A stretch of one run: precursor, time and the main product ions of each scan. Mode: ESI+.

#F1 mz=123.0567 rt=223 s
Ion m/z | Rel. Int.
74.940 | 4
90.947 | 4
97.030 | 2
104.010 | 4
105.070 | 3
123.056 | 100

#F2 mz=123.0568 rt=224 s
Ion m/z | Rel. Int.
113.966 | 10
123.056 | 100

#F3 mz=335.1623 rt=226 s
Ion m/z | Rel. Int.
123.123 | 9
144.971 | 8
156.891 | 7
167.029 | 5
193.802 | 9
196.920 | 4
236.881 | 7
251.815 | 7
289.084 | 4
295.300 | 4
300.802 | 6
312.883 | 6
319.292 | 7
324.662 | 11
324.870 | 9
333.207 | 6
335.164 | 100

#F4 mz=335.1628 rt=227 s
Ion m/z | Rel. Int.
148.052 | 8
170.985 | 11
175.984 | 9
176.916 | 10
205.062 | 8
224.847 | 9
228.195 | 8
232.159 | 9
237.071 | 11
239.115 | 9
250.999 | 8
265.926 | 8
272.909 | 10
273.098 | 8
286.859 | 9
311.271 | 8
328.882 | 10
335.165 | 100

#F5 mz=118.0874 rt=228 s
Ion m/z | Rel. Int.
87.002 | 6
90.939 | 5
94.945 | 13
97.012 | 8
98.008 | 5
104.940 | 5
108.024 | 7
118.088 | 100

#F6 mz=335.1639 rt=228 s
Ion m/z | Rel. Int.
145.978 | 9
153.017 | 9
156.889 | 7
169.019 | 9
201.093 | 8
210.925 | 9
238.887 | 6
243.047 | 10
252.010 | 6
252.936 | 7
261.037 | 8
264.930 | 9
277.144 | 6
285.103 | 10
310.884 | 7
313.065 | 6
333.113 | 8
335.163 | 100

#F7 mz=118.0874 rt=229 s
Ion m/z | Rel. Int.
76.937 | 18
94.943 | 12
98.978 | 8
118.088 | 100

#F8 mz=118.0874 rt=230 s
Ion m/z | Rel. Int.
76.938 | 9
78.932 | 6
83.950 | 5
104.017 | 7
106.022 | 8
118.088 | 100

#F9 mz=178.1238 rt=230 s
Ion m/z | Rel. Int.
109.009 | 6
119.049 | 5
129.070 | 7
141.004 | 12
153.937 | 5
154.133 | 7
155.974 | 13
161.058 | 5
178.126 | 100

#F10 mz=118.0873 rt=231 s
Ion m/z | Rel. Int.
75.935 | 9
76.932 | 11
98.980 | 16
113.961 | 19
115.055 | 14
118.088 | 100

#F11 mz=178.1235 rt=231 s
Ion m/z | Rel. Int.
91.056 | 11
115.999 | 5
116.971 | 10
119.051 | 56
130.999 | 11
141.004 | 9
144.105 | 10
154.935 | 8
158.930 | 10
159.083 | 14
173.953 | 11
178.124 | 100

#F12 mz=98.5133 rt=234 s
Ion m/z | Rel. Int.
86.012 | 31
87.009 | 83
88.006 | 25
90.007 | 38
95.033 | 21
96.010 | 100
96.979 | 12
97.002 | 32

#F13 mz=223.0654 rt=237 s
Ion m/z | Rel. Int.
135.092 | 15
145.979 | 13
155.975 | 18
158.928 | 11
163.035 | 15
177.955 | 12
191.002 | 22
194.997 | 12
195.035 | 17
198.881 | 12
200.977 | 28
205.195 | 12
210.002 | 12
216.977 | 15
217.019 | 18
220.959 | 15
221.036 | 12
223.063 | 100

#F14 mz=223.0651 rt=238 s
Ion m/z | Rel. Int.
119.053 | 17
149.133 | 11
150.138 | 10
159.967 | 9
172.980 | 8
173.046 | 11
178.124 | 8
182.982 | 10
192.004 | 10
195.000 | 18
195.035 | 12
198.980 | 15
205.196 | 9
206.206 | 11
206.976 | 13
207.035 | 9
208.038 | 10
223.065 | 100

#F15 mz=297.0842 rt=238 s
Ion m/z | Rel. Int.
146.070 | 45
154.980 | 47
163.029 | 45
167.072 | 55
181.087 | 47
209.014 | 48
225.041 | 44
232.944 | 40
233.904 | 55
236.926 | 40
245.116 | 52
249.905 | 44
252.944 | 37
267.000 | 69
275.934 | 76
283.034 | 100
285.108 | 47
287.928 | 48

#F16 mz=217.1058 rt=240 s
Ion m/z | Rel. Int.
80.947 | 18
98.977 | 8
133.066 | 6
133.930 | 15
156.889 | 5
157.101 | 8
169.949 | 7
171.072 | 5
173.130 | 4
173.990 | 5
174.957 | 12
174.993 | 5
176.953 | 9
192.909 | 9
193.001 | 5
199.073 | 8
210.923 | 7
217.106 | 100

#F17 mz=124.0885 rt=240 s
Ion m/z | Rel. Int.
112.010 | 19
113.966 | 29
124.089 | 100

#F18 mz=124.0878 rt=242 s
Ion m/z | Rel. Int.
78.033 | 22
113.959 | 24
115.964 | 29
116.976 | 35
119.084 | 21
124.089 | 100

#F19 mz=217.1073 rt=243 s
Ion m/z | Rel. Int.
98.975 | 5
133.933 | 17
149.014 | 7
149.967 | 5
156.885 | 10
157.025 | 12
171.954 | 8
171.992 | 4
174.891 | 8
174.961 | 5
193.882 | 10
195.017 | 8
210.833 | 7
212.999 | 6
217.107 | 100

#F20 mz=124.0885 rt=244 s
Ion m/z | Rel. Int.
82.066 | 20
84.960 | 29
113.031 | 28
113.961 | 18
115.968 | 53
124.089 | 100

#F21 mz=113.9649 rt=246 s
Ion m/z | Rel. Int.
90.951 | 24
91.950 | 6
100.008 | 19
100.947 | 15
113.963 | 100

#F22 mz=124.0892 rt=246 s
Ion m/z | Rel. Int.
97.047 | 9
111.025 | 13
115.970 | 16
116.975 | 29
124.086 | 100

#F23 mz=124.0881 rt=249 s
Ion m/z | Rel. Int.
99.951 | 68
100.034 | 52
101.034 | 50
102.958 | 57
110.036 | 66
115.963 | 100
117.965 | 30

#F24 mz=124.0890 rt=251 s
Ion m/z | Rel. Int.
84.043 | 30
100.948 | 46
113.963 | 61
124.091 | 100

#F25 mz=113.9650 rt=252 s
Ion m/z | Rel. Int.
74.938 | 11
89.951 | 8
90.000 | 13
90.948 | 19
99.010 | 9
99.946 | 9
100.012 | 7
108.960 | 10
113.965 | 100

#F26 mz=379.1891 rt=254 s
Ion m/z | Rel. Int.
82.024 | 11
96.959 | 8
107.066 | 6
137.090 | 7
157.893 | 7
162.903 | 6
215.902 | 8
225.005 | 11
261.978 | 6
271.018 | 9
277.180 | 7
284.909 | 7
303.954 | 8
319.138 | 7
320.826 | 9
326.870 | 9
351.869 | 8
379.188 | 100

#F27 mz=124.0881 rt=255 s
Ion m/z | Rel. Int.
78.035 | 18
79.056 | 44
99.950 | 28
109.946 | 26
113.963 | 33
115.966 | 23
116.971 | 20
124.087 | 100

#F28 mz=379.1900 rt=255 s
Ion m/z | Rel. Int.
121.102 | 10
123.046 | 13
145.121 | 12
157.103 | 10
185.067 | 14
210.982 | 8
262.983 | 9
263.052 | 12
271.905 | 11
289.793 | 12
294.962 | 11
305.824 | 10
331.893 | 8
332.995 | 9
334.870 | 9
365.373 | 15
377.078 | 9
379.189 | 100

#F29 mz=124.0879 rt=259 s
Ion m/z | Rel. Int.
78.034 | 16
102.960 | 20
113.965 | 20
124.088 | 100

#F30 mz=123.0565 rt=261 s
Ion m/z | Rel. Int.
97.020 | 7
100.035 | 9
123.057 | 100

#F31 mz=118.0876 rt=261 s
Ion m/z | Rel. Int.
76.934 | 8
94.943 | 10
107.952 | 9
118.088 | 100

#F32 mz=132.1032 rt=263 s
Ion m/z | Rel. Int.
86.099 | 93
87.099 | 26
90.949 | 9
97.007 | 11
111.020 | 15
112.019 | 4
115.965 | 9
120.962 | 7
132.101 | 100

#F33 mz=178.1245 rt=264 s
Ion m/z | Rel. Int.
91.054 | 9
98.983 | 13
117.070 | 9
119.037 | 8
119.054 | 7
136.932 | 5
142.969 | 7
158.974 | 6
160.083 | 6
163.985 | 10
178.123 | 100

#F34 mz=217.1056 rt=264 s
Ion m/z | Rel. Int.
84.962 | 9
91.056 | 6
133.933 | 15
150.986 | 7
152.936 | 7
173.084 | 10
173.993 | 7
174.106 | 9
186.110 | 4
192.002 | 8
193.916 | 9
211.018 | 6
217.103 | 100

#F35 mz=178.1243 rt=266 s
Ion m/z | Rel. Int.
104.009 | 5
119.047 | 14
133.979 | 6
135.935 | 11
141.995 | 7
153.936 | 9
155.937 | 10
155.972 | 5
167.018 | 3
178.125 | 100

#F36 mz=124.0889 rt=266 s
Ion m/z | Rel. Int.
106.033 | 63
113.966 | 18
115.965 | 45
124.088 | 100

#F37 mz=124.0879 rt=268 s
Ion m/z | Rel. Int.
90.948 | 13
106.030 | 16
113.966 | 34
115.963 | 18
116.972 | 15
124.089 | 100

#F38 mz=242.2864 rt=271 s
Ion m/z | Rel. Int.
98.977 | 8
118.942 | 7
119.052 | 13
135.118 | 6
136.952 | 8
159.003 | 11
162.970 | 13
175.899 | 11
177.985 | 13
192.903 | 9
200.970 | 8
204.881 | 10
213.893 | 8
236.877 | 5
242.287 | 100

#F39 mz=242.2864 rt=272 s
Ion m/z | Rel. Int.
83.090 | 6
123.138 | 5
159.944 | 5
173.974 | 5
174.985 | 6
175.064 | 3
177.124 | 5
189.136 | 5
195.968 | 5
196.013 | 6
207.980 | 4
217.003 | 5
218.988 | 13
240.233 | 5
242.286 | 100

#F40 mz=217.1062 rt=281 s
Ion m/z | Rel. Int.
115.041 | 15
132.963 | 15
133.932 | 11
151.921 | 9
154.034 | 19
161.104 | 13
167.020 | 13
174.953 | 11
179.961 | 13
193.995 | 16
195.018 | 12
200.930 | 5
217.105 | 100

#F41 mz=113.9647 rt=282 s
Ion m/z | Rel. Int.
90.949 | 29
99.001 | 16
100.009 | 9
112.016 | 13
113.962 | 100

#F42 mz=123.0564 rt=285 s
Ion m/z | Rel. Int.
83.009 | 11
91.935 | 7
108.963 | 8
113.966 | 18
123.057 | 100

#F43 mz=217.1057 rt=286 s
Ion m/z | Rel. Int.
124.047 | 6
131.001 | 7
133.929 | 20
142.119 | 9
143.982 | 12
176.027 | 9
176.960 | 9
191.977 | 4
193.004 | 8
194.000 | 5
217.106 | 100

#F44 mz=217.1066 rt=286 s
Ion m/z | Rel. Int.
129.977 | 7
135.927 | 6
151.947 | 4
151.986 | 4
156.910 | 5
158.084 | 5
164.998 | 7
173.104 | 11
174.966 | 9
176.021 | 5
178.070 | 5
184.117 | 6
192.980 | 8
193.060 | 5
194.952 | 4
202.028 | 5
206.105 | 6
217.105 | 100

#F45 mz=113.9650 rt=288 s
Ion m/z | Rel. Int.
89.998 | 14
90.948 | 14
100.941 | 5
108.013 | 11
113.964 | 100

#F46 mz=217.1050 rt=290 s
Ion m/z | Rel. Int.
99.079 | 7
133.931 | 17
151.943 | 23
153.937 | 8
155.974 | 13
156.891 | 8
164.086 | 5
169.950 | 6
171.955 | 11
174.949 | 9
194.986 | 9
195.018 | 6
198.053 | 11
204.880 | 8
210.927 | 7
217.105 | 100

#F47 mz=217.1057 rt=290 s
Ion m/z | Rel. Int.
115.965 | 6
116.973 | 7
133.930 | 12
146.036 | 4
149.956 | 6
151.045 | 7
151.944 | 16
153.936 | 6
156.891 | 8
158.021 | 7
164.947 | 8
167.998 | 8
174.952 | 7
175.151 | 10
176.950 | 13
185.087 | 6
192.974 | 12
217.106 | 100

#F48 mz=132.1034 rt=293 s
Ion m/z | Rel. Int.
86.098 | 100
87.104 | 14
97.011 | 11
113.965 | 20
117.952 | 10
118.908 | 13
120.031 | 14
120.967 | 9
132.105 | 100

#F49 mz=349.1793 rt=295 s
Ion m/z | Rel. Int.
113.062 | 9
127.068 | 9
130.999 | 12
153.941 | 8
162.972 | 8
194.947 | 8
203.116 | 8
217.095 | 9
240.917 | 7
266.946 | 9
277.953 | 10
279.929 | 9
285.851 | 7
289.918 | 8
305.919 | 4
347.166 | 23
349.179 | 100

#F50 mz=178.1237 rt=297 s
Ion m/z | Rel. Int.
100.087 | 10
118.968 | 9
132.958 | 6
135.928 | 5
137.927 | 4
137.966 | 7
141.986 | 8
149.005 | 10
153.937 | 17
155.977 | 15
171.947 | 9
178.124 | 100

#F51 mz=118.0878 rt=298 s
Ion m/z | Rel. Int.
76.932 | 4
104.941 | 5
118.088 | 100

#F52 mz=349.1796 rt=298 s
Ion m/z | Rel. Int.
169.085 | 7
201.010 | 4
207.115 | 8
236.937 | 5
239.060 | 9
241.901 | 6
247.764 | 6
251.294 | 8
304.893 | 7
312.904 | 7
317.051 | 9
319.934 | 6
327.931 | 9
328.885 | 5
338.847 | 9
340.377 | 7
347.161 | 11
349.176 | 100

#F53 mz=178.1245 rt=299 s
Ion m/z | Rel. Int.
94.902 | 5
116.067 | 10
131.007 | 10
135.928 | 6
136.031 | 7
149.016 | 7
150.965 | 11
153.935 | 10
155.977 | 12
165.037 | 4
178.123 | 100

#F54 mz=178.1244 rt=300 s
Ion m/z | Rel. Int.
115.973 | 7
119.036 | 9
123.081 | 3
126.972 | 6
135.928 | 6
135.959 | 4
136.956 | 6
137.105 | 6
153.944 | 10
154.947 | 7
155.972 | 11
156.993 | 7
160.972 | 6
178.126 | 100

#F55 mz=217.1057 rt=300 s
Ion m/z | Rel. Int.
119.954 | 6
135.002 | 10
153.982 | 9
161.072 | 12
169.951 | 10
174.895 | 6
192.033 | 7
199.108 | 12
200.967 | 9
217.106 | 100

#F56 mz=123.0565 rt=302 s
Ion m/z | Rel. Int.
90.947 | 10
105.070 | 6
108.957 | 7
111.995 | 9
115.937 | 4
123.058 | 100

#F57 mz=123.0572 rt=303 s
Ion m/z | Rel. Int.
94.922 | 8
105.074 | 7
113.965 | 27
116.973 | 4
123.058 | 100

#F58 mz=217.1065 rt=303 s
Ion m/z | Rel. Int.
134.933 | 7
137.924 | 6
147.883 | 11
174.992 | 5
183.016 | 6
192.972 | 11
192.997 | 8
195.068 | 9
210.920 | 8
217.107 | 100

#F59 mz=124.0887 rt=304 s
Ion m/z | Rel. Int.
80.051 | 22
116.973 | 27
124.089 | 100

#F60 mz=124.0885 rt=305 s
Ion m/z | Rel. Int.
123.056 | 100
123.095 | 13
124.059 | 8
124.090 | 23

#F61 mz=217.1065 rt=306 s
Ion m/z | Rel. Int.
117.961 | 9
123.067 | 7
132.956 | 5
151.943 | 16
154.055 | 8
171.004 | 7
175.984 | 7
176.047 | 9
184.108 | 8
194.958 | 8
217.105 | 100

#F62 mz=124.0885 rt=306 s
Ion m/z | Rel. Int.
123.007 | 3
123.057 | 100
123.156 | 5
124.037 | 2
124.059 | 14
124.088 | 17

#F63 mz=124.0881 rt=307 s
Ion m/z | Rel. Int.
113.964 | 100
115.935 | 26
124.085 | 89

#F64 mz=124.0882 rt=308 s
Ion m/z | Rel. Int.
113.966 | 17
124.085 | 100

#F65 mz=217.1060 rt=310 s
Ion m/z | Rel. Int.
80.948 | 10
113.969 | 9
131.002 | 9
151.936 | 7
165.073 | 10
173.988 | 4
174.951 | 5
174.966 | 6
176.957 | 8
192.961 | 5
192.991 | 7
194.077 | 9
194.989 | 13
210.927 | 8
215.095 | 12
217.109 | 100

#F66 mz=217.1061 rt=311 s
Ion m/z | Rel. Int.
112.910 | 7
151.942 | 12
153.939 | 11
174.965 | 6
179.027 | 5
183.027 | 7
193.009 | 11
193.970 | 5
212.019 | 5
217.106 | 100

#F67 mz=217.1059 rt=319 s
Ion m/z | Rel. Int.
104.053 | 12
146.963 | 8
152.968 | 7
169.952 | 14
174.989 | 9
176.988 | 3
194.000 | 13
195.020 | 5
196.026 | 6
204.098 | 7
210.992 | 7
211.010 | 8
212.921 | 5
212.991 | 5
213.084 | 4
217.106 | 100

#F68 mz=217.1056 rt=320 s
Ion m/z | Rel. Int.
74.934 | 14
97.993 | 10
130.988 | 9
132.960 | 9
133.931 | 15
151.993 | 9
192.967 | 7
192.985 | 14
195.030 | 9
217.105 | 100

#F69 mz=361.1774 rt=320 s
Ion m/z | Rel. Int.
115.039 | 6
160.099 | 7
162.909 | 7
184.886 | 5
264.897 | 6
269.020 | 6
276.930 | 9
277.038 | 5
277.892 | 8
281.267 | 5
293.930 | 10
301.893 | 12
313.042 | 6
323.039 | 6
342.920 | 5
343.068 | 8
343.170 | 7
361.178 | 100

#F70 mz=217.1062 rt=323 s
Ion m/z | Rel. Int.
117.980 | 9
132.959 | 9
133.929 | 17
143.959 | 8
144.095 | 7
152.980 | 8
156.886 | 8
176.955 | 16
192.974 | 4
194.956 | 13
195.019 | 7
205.886 | 7
209.875 | 7
213.122 | 10
217.107 | 100

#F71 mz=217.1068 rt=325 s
Ion m/z | Rel. Int.
112.963 | 8
126.983 | 3
133.933 | 9
151.974 | 9
155.974 | 8
169.947 | 6
181.116 | 6
184.003 | 10
194.001 | 6
195.967 | 4
217.107 | 100

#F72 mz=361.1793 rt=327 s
Ion m/z | Rel. Int.
117.070 | 9
202.915 | 11
231.983 | 8
269.058 | 12
274.985 | 10
275.842 | 10
299.124 | 7
300.946 | 8
302.894 | 7
307.960 | 15
308.089 | 10
316.861 | 10
319.764 | 9
320.968 | 9
330.004 | 7
332.864 | 7
337.905 | 12
361.178 | 100

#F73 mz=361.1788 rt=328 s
Ion m/z | Rel. Int.
142.020 | 6
162.906 | 6
199.983 | 10
206.836 | 6
226.120 | 8
250.033 | 8
253.946 | 6
289.709 | 8
301.146 | 7
301.957 | 7
312.940 | 6
316.821 | 7
319.838 | 5
327.238 | 5
340.379 | 8
359.262 | 7
359.372 | 9
361.178 | 100

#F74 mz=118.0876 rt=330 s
Ion m/z | Rel. Int.
94.944 | 6
100.117 | 6
118.088 | 100

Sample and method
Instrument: maXis
This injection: run type: pooled QC
Dataset: CalTech murine model autism study
